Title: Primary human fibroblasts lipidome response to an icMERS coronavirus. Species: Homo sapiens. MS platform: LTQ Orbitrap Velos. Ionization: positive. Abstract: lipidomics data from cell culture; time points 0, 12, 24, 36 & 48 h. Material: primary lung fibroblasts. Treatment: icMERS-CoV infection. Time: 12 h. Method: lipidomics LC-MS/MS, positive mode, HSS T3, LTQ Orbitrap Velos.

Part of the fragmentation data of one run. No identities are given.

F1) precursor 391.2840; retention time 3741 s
Vs (over 50%)	148.923, 279.118
S (20 to 50%)	113.057, 166.952
M (5 to 20%)	71.031, 261.049
W (up to 5%)	373.327

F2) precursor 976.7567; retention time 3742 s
Vs (over 50%)	958.811
S (20 to 50%)	633.851, 634.745
M (5 to 20%)	632.797, 652.770
W (up to 5%)	651.637, 796.889

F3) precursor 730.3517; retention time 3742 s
Vs (over 50%)	339.289
M (5 to 20%)	184.074, 392.293, 730.353

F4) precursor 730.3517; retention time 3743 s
Vs (over 50%)	392.322
S (20 to 50%)	339.312
M (5 to 20%)	712.768

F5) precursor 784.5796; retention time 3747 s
Vs (over 50%)	725.676
M (5 to 20%)	184.035, 601.655, 643.758, 724.796

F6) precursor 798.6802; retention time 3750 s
Vs (over 50%)	184.028, 657.705, 780.751
S (20 to 50%)	618.699, 739.603
M (5 to 20%)	184.978, 636.784, 738.674, 754.812, 755.635
W (up to 5%)	186.061, 656.779

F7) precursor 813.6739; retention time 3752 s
Vs (over 50%)	184.023, 753.679
S (20 to 50%)	754.643
M (5 to 20%)	184.984, 628.661, 629.705, 672.699, 752.645, 795.694
W (up to 5%)	651.770

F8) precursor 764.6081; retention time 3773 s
Vs (over 50%)	184.012
S (20 to 50%)	185.000
M (5 to 20%)	185.979, 579.610
W (up to 5%)	640.669

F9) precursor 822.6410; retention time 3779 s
Vs (over 50%)	183.999, 763.647
M (5 to 20%)	639.640, 681.632, 762.691, 779.657

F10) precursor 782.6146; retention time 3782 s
Vs (over 50%)	184.074, 391.321
S (20 to 50%)	146.982, 599.500
M (5 to 20%)	95.085, 294.316, 363.290, 392.293, 577.518, 723.489
W (up to 5%)	109.101, 121.101

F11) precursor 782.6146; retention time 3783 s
Vs (over 50%)	392.356, 723.618
S (20 to 50%)	391.407
M (5 to 20%)	184.010, 420.403, 599.617, 641.696, 722.814, 764.717

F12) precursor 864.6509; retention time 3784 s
Vs (over 50%)	183.968
M (5 to 20%)	723.713, 782.768, 804.664, 805.691, 846.899
W (up to 5%)	681.651

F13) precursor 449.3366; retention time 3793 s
Vs (over 50%)	141.082, 290.150, 291.260, 431.476
S (20 to 50%)	142.171, 289.202
M (5 to 20%)	86.087, 99.123, 137.128, 221.244, 309.269, 389.318, 391.395, 432.467

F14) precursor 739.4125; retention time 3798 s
Vs (over 50%)	365.394
S (20 to 50%)	340.028, 347.404, 722.321
M (5 to 20%)	720.965
W (up to 5%)	370.447, 679.746

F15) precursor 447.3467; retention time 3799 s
Vs (over 50%)	141.071, 289.109
S (20 to 50%)	85.071, 307.205
M (5 to 20%)	99.062, 148.969
W (up to 5%)	431.240

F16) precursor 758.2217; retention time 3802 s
Vs (over 50%)	184.074, 281.051
S (20 to 50%)	149.045, 221.085, 299.062, 341.018, 355.070, 359.029, 415.037
M (5 to 20%)	225.043, 239.095, 285.010, 344.977, 429.089

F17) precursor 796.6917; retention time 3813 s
Vs (over 50%)	264.269, 265.272
S (20 to 50%)	184.074
M (5 to 20%)	252.270, 253.273, 266.275, 282.280, 283.283, 615.629, 617.644, 633.639
W (up to 5%)	616.634, 796.701

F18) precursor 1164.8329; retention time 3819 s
Vs (over 50%)	1147.076
S (20 to 50%)	792.292
M (5 to 20%)	485.408, 590.706, 602.815, 678.716, 759.226, 880.802, 940.905, 1003.050, 1079.965, 1085.138, 1091.206, 1148.000

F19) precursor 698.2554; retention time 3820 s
Vs (over 50%)	149.045, 221.085, 225.043
S (20 to 50%)	239.095, 281.052, 295.104, 299.062
M (5 to 20%)	147.066, 167.056, 207.033, 355.071, 369.122
W (up to 5%)	209.012, 313.114

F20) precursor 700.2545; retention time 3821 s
Vs (over 50%)	149.045, 221.085, 225.043
S (20 to 50%)	222.085, 223.081, 226.044, 227.040, 239.095, 281.051, 295.103, 299.062
M (5 to 20%)	283.049, 297.101, 301.059

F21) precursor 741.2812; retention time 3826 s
Vs (over 50%)	681.688
S (20 to 50%)	370.431, 371.449, 682.575, 723.735
M (5 to 20%)	468.465, 600.694, 609.848, 681.056, 683.665, 697.624, 722.673, 724.581, 732.912

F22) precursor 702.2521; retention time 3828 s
Vs (over 50%)	149.045, 221.085, 223.081, 225.043, 227.040
S (20 to 50%)	151.042, 222.085, 226.043, 239.095, 241.092, 281.051, 283.048, 297.101, 301.060

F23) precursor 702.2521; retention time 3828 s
Vs (over 50%)	297.110, 371.151, 685.199
S (20 to 50%)	221.068, 222.078, 223.047, 295.109, 296.117, 370.170, 372.149, 373.133
M (5 to 20%)	298.115, 369.156, 445.240

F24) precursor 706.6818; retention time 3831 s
Vs (over 50%)	184.074

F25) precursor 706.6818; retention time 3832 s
Vs (over 50%)	184.001, 630.802, 648.682
S (20 to 50%)	580.490, 688.858
M (5 to 20%)	407.370, 409.397, 565.704, 579.510, 601.716, 689.759
W (up to 5%)	650.614, 688.103

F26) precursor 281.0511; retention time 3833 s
Vs (over 50%)	263.228
M (5 to 20%)	149.184, 193.122, 205.141, 211.170, 221.156, 239.195, 253.136, 264.309
W (up to 5%)	108.936, 204.065, 220.132

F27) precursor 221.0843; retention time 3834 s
Vs (over 50%)	165.106, 203.209
S (20 to 50%)	73.087, 161.054, 175.146
M (5 to 20%)	97.071, 111.052, 137.098, 148.136, 163.178, 202.019, 204.163, 205.156, 207.139

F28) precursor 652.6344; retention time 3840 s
Vs (over 50%)	634.649
S (20 to 50%)	284.295, 368.389
M (5 to 20%)	266.284, 302.305, 616.639

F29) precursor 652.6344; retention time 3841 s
Vs (over 50%)	634.760
W (up to 5%)	635.514

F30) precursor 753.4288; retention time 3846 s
Vs (over 50%)	379.411
S (20 to 50%)	340.057, 361.420, 736.467
M (5 to 20%)	628.685, 735.658

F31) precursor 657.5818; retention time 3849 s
Vs (over 50%)	262.253, 264.269
S (20 to 50%)	263.256, 265.272, 282.279
M (5 to 20%)	250.253, 252.269, 253.272, 280.264, 281.267, 283.282, 313.253, 638.624, 639.628

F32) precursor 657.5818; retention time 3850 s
Vs (over 50%)	639.716
S (20 to 50%)	264.276
M (5 to 20%)	262.204, 263.312, 265.243, 313.249, 387.312, 389.369, 627.813, 638.815

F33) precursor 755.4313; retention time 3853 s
Vs (over 50%)	379.383, 380.381, 381.467, 738.497
S (20 to 50%)	342.093, 361.421, 363.445
M (5 to 20%)	340.126, 341.082, 736.400, 737.603
W (up to 5%)	670.791

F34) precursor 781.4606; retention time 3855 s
Vs (over 50%)	392.300, 721.559, 722.577, 737.625
S (20 to 50%)	389.309, 393.294, 420.304, 738.671
M (5 to 20%)	183.995, 390.333, 413.392, 597.602, 762.746, 763.754

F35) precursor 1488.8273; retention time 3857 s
Vs (over 50%)	825.726, 1212.620, 1391.058, 1470.439
S (20 to 50%)	690.542, 775.246, 857.716, 882.697, 1177.071, 1326.096, 1386.299
M (5 to 20%)	761.594, 834.614, 942.661

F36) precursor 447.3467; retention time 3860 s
Vs (over 50%)	141.061, 289.106
S (20 to 50%)	85.061, 307.190
M (5 to 20%)	99.060, 148.956

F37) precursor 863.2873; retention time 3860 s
Vs (over 50%)	184.074, 237.080
S (20 to 50%)	146.982, 238.080
M (5 to 20%)	657.580, 679.546, 679.638, 680.556
W (up to 5%)	311.098

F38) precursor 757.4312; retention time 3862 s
Vs (over 50%)	697.623, 698.652
S (20 to 50%)	739.690, 740.605
M (5 to 20%)	184.038, 342.017, 574.659, 615.711, 626.927, 699.544, 711.665, 713.763, 738.658
W (up to 5%)	342.991

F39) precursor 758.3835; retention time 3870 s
Vs (over 50%)	183.969
S (20 to 50%)	392.327, 420.376, 421.331, 741.742
M (5 to 20%)	185.066, 339.270, 340.249, 364.305, 393.355, 605.643, 635.686, 699.744, 740.948

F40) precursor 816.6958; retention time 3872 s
Vs (over 50%)	184.011
S (20 to 50%)	185.023, 798.838
M (5 to 20%)	186.041, 631.720, 757.559

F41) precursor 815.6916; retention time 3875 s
Vs (over 50%)	184.007
S (20 to 50%)	797.766
M (5 to 20%)	184.990, 185.999

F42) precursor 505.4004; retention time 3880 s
Vs (over 50%)	487.564
M (5 to 20%)	123.150, 151.148, 179.218, 193.178, 351.400, 421.380, 445.524, 447.346, 463.374, 488.509, 496.760
W (up to 5%)	108.972, 417.085

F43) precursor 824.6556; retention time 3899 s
Vs (over 50%)	184.016, 765.669, 781.690
S (20 to 50%)	683.724
M (5 to 20%)	641.681, 644.880
W (up to 5%)	643.952, 661.846, 765.003

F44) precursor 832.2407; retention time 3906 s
Vs (over 50%)	355.070
S (20 to 50%)	149.045, 221.085, 281.051, 285.010, 299.062, 341.018, 359.029, 415.037
M (5 to 20%)	184.074, 225.043, 239.095, 344.977, 400.985

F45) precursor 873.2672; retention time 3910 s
Vs (over 50%)	183.959, 813.644, 814.694
S (20 to 50%)	688.739, 854.876, 855.840
M (5 to 20%)	490.446, 492.534, 599.615, 687.642, 812.602, 830.734, 842.627, 856.737

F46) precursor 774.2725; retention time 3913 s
Vs (over 50%)	184.074, 221.085, 225.043
S (20 to 50%)	149.045, 222.085, 223.081, 239.095, 281.051, 299.062
M (5 to 20%)	207.032, 226.043, 227.039, 283.048, 295.103

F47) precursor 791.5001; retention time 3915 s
Vs (over 50%)	184.073
S (20 to 50%)	185.077
M (5 to 20%)	125.000, 186.078

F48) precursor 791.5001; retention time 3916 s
Vs (over 50%)	183.995, 435.445
S (20 to 50%)	184.981, 417.448, 606.628
M (5 to 20%)	185.997, 321.964, 772.752, 773.828, 774.548
W (up to 5%)	605.698

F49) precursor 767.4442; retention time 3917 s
Vs (over 50%)	393.417
S (20 to 50%)	375.370, 626.546, 749.822, 750.532
M (5 to 20%)	184.043, 339.970, 669.662, 707.545, 708.534, 711.591, 748.605
W (up to 5%)	642.609

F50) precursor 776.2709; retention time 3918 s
Vs (over 50%)	149.045, 184.074, 221.085, 223.081, 225.043
S (20 to 50%)	222.085, 226.043, 227.040, 239.095, 241.092, 281.051, 283.048, 301.059, 652.601

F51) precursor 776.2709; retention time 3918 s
Vs (over 50%)	221.057, 223.076, 297.093, 371.154, 652.751, 759.232
S (20 to 50%)	222.077, 295.131, 296.132, 298.107, 369.148, 370.169, 372.174, 373.184

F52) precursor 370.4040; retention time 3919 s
Vs (over 50%)	352.423
S (20 to 50%)	282.050
M (5 to 20%)	281.086, 300.130

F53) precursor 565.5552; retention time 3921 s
Vs (over 50%)	309.233
S (20 to 50%)	169.048, 253.230, 281.261, 297.337, 547.676
M (5 to 20%)	113.025, 141.035, 155.095, 183.212, 239.234, 537.677, 546.860, 548.554

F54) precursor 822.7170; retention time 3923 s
Vs (over 50%)	184.074, 264.269
M (5 to 20%)	252.269, 282.280, 644.671

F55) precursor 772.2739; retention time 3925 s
Vs (over 50%)	221.085, 225.043
S (20 to 50%)	149.045, 184.074, 239.095, 281.051, 295.103, 299.062
M (5 to 20%)	147.066, 167.056, 207.033, 355.071, 369.122

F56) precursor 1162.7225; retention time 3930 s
Vs (over 50%)	1145.009
S (20 to 50%)	818.214, 1143.978
M (5 to 20%)	355.255, 447.258, 564.637, 602.558, 724.781, 888.802, 896.877, 932.107, 1062.972, 1102.976, 1154.624

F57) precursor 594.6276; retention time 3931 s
Vs (over 50%)	536.660, 576.750, 577.635
S (20 to 50%)	267.234, 295.298
M (5 to 20%)	239.222, 254.182, 323.399, 559.728, 575.852
W (up to 5%)	311.371

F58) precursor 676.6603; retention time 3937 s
Vs (over 50%)	264.269
S (20 to 50%)	184.074, 658.653
M (5 to 20%)	95.131, 104.089, 124.856, 151.151, 193.192, 271.305, 278.984, 281.098, 282.277, 334.356, 580.331

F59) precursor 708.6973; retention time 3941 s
Vs (over 50%)	632.849, 650.702, 663.563
S (20 to 50%)	603.673
M (5 to 20%)	184.023, 407.468, 409.471, 652.768, 690.710, 691.666
W (up to 5%)	607.443

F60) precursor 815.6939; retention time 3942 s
Vs (over 50%)	184.027
M (5 to 20%)	184.997, 797.848
W (up to 5%)	186.016

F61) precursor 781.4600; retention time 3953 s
Vs (over 50%)	407.491
M (5 to 20%)	340.078, 763.952, 764.575

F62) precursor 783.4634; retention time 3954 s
Vs (over 50%)	407.460, 723.638
S (20 to 50%)	389.460, 409.501, 724.672, 766.546
M (5 to 20%)	184.011, 339.990, 342.105, 390.469, 391.465, 599.608, 600.639, 765.674

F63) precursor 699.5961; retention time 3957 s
Vs (over 50%)	357.284, 429.339
S (20 to 50%)	681.645
M (5 to 20%)	375.305
W (up to 5%)	269.269

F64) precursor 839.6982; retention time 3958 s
Vs (over 50%)	183.987
S (20 to 50%)	780.724, 792.661, 821.880
M (5 to 20%)	762.701, 779.841
W (up to 5%)	654.740

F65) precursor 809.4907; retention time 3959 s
Vs (over 50%)	184.074, 626.584
S (20 to 50%)	146.982, 750.578
M (5 to 20%)	625.515
W (up to 5%)	185.077

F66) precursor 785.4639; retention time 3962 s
Vs (over 50%)	184.013, 725.591
S (20 to 50%)	726.702
M (5 to 20%)	601.690, 661.827, 727.644, 767.291, 767.900, 768.594
W (up to 5%)	342.085, 602.762, 766.357

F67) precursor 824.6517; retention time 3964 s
Vs (over 50%)	184.019
S (20 to 50%)	765.742
M (5 to 20%)	641.680, 683.779, 764.850, 781.701

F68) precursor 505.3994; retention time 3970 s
Vs (over 50%)	487.568
M (5 to 20%)	109.065, 123.096, 137.042, 151.193, 193.162, 235.206, 351.415, 379.391, 447.352, 469.547, 486.861, 488.524, 497.129

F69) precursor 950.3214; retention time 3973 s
Vs (over 50%)	223.064, 225.043, 251.095
S (20 to 50%)	221.085
M (5 to 20%)	149.045, 184.073, 207.032, 209.012, 239.095, 281.051, 299.062, 355.070

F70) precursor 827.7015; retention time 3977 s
Vs (over 50%)	184.000
S (20 to 50%)	809.817
M (5 to 20%)	767.843, 768.722

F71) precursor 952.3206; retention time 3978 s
Vs (over 50%)	223.064, 225.044, 251.095
S (20 to 50%)	184.074, 221.085, 252.096, 253.092
M (5 to 20%)	149.045, 224.064, 226.043, 227.039, 239.095, 281.051, 299.062

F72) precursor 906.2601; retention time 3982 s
Vs (over 50%)	221.085, 341.018, 355.070, 359.029
S (20 to 50%)	149.045, 225.043, 239.095, 281.051, 285.010, 299.062, 415.037, 429.089
M (5 to 20%)	266.999, 400.985

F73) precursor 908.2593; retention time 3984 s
Vs (over 50%)	149.045, 221.084, 281.051, 299.062, 341.018, 355.070, 357.068, 359.029
S (20 to 50%)	225.043, 239.095, 285.010, 343.016, 356.071, 361.026

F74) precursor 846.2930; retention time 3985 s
Vs (over 50%)	221.084, 225.043
S (20 to 50%)	149.045, 184.073, 239.095, 281.051, 299.062, 787.560
M (5 to 20%)	146.982, 167.056, 207.032, 295.103, 355.071, 663.572

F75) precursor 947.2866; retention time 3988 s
Vs (over 50%)	861.917, 862.891, 887.818, 928.789
S (20 to 50%)	492.510, 520.622, 886.832, 888.843, 911.065, 929.901
M (5 to 20%)	783.833, 810.895, 836.954, 865.864

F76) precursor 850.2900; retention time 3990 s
Vs (over 50%)	149.045, 184.074, 221.085, 225.043
S (20 to 50%)	222.085, 223.081, 226.043, 227.039, 239.095, 281.051, 283.048
M (5 to 20%)	299.062, 301.059, 666.618

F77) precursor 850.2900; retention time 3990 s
Vs (over 50%)	221.035, 222.025, 223.046, 295.115, 296.106, 297.082, 369.131, 370.176, 371.160, 372.126, 790.716, 833.402
S (20 to 50%)	298.103, 791.711

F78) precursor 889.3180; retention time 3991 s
Vs (over 50%)	829.783
S (20 to 50%)	706.678, 830.761, 870.980, 871.889
M (5 to 20%)	184.037, 478.523, 589.498, 633.677, 705.861, 742.917, 828.829, 831.743
W (up to 5%)	852.940

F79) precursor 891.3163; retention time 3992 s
Vs (over 50%)	184.073
M (5 to 20%)	125.000
W (up to 5%)	185.077

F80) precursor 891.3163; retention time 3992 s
Vs (over 50%)	184.040, 831.737, 872.825, 873.911
S (20 to 50%)	760.836, 803.636, 806.794, 809.685, 830.777, 832.807
M (5 to 20%)	707.710, 760.227, 804.866, 874.912

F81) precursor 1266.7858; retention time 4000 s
Vs (over 50%)	1249.754
S (20 to 50%)	566.131, 619.533, 637.651, 756.655, 885.641, 937.362, 1164.212, 1193.409, 1205.367, 1208.227, 1224.306, 1250.794
M (5 to 20%)	309.078

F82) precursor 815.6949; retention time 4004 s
Vs (over 50%)	183.978
S (20 to 50%)	797.770
M (5 to 20%)	184.962

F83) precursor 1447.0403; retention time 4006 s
Vs (over 50%)	853.574, 870.586, 871.622
S (20 to 50%)	576.851, 846.442, 854.580, 872.583, 873.900, 899.670, 1020.016, 1311.249
M (5 to 20%)	1125.025, 1391.874, 1429.243

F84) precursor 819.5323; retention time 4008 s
Vs (over 50%)	445.520, 463.522
M (5 to 20%)	322.055, 760.730, 802.086, 802.734
W (up to 5%)	184.098, 634.836, 800.951

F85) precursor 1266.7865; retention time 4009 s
Vs (over 50%)	1016.198, 1172.115, 1201.981, 1205.367, 1207.302, 1209.326, 1248.218, 1249.312
S (20 to 50%)	640.749, 677.690, 934.673, 1208.032, 1223.365, 1257.169

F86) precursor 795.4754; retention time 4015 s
Vs (over 50%)	184.081, 735.647, 736.684
S (20 to 50%)	654.778
M (5 to 20%)	264.329, 612.792, 614.781, 738.827, 739.650, 776.824, 777.818, 778.482
W (up to 5%)	611.805, 669.762

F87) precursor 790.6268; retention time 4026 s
Vs (over 50%)	183.996
S (20 to 50%)	605.629
M (5 to 20%)	184.999, 649.702, 666.698, 772.781

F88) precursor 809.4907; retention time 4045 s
Vs (over 50%)	435.496
M (5 to 20%)	340.062, 750.777, 792.453

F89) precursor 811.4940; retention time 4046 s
Vs (over 50%)	751.698
S (20 to 50%)	417.495, 418.512, 437.524, 752.688
M (5 to 20%)	184.024, 340.062, 627.700, 628.633, 750.951, 793.717, 794.566
W (up to 5%)	342.096, 792.923

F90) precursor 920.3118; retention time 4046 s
Vs (over 50%)	221.085, 225.043
S (20 to 50%)	149.045, 239.095, 281.052, 295.104, 299.062
M (5 to 20%)	147.066, 167.056, 184.074, 207.033, 209.012, 355.071, 369.122

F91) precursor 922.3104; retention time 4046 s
Vs (over 50%)	149.045, 221.085, 225.043
S (20 to 50%)	222.085, 239.095, 281.052, 299.062
M (5 to 20%)	207.033, 223.081, 226.043, 227.039, 295.103, 300.062, 301.059
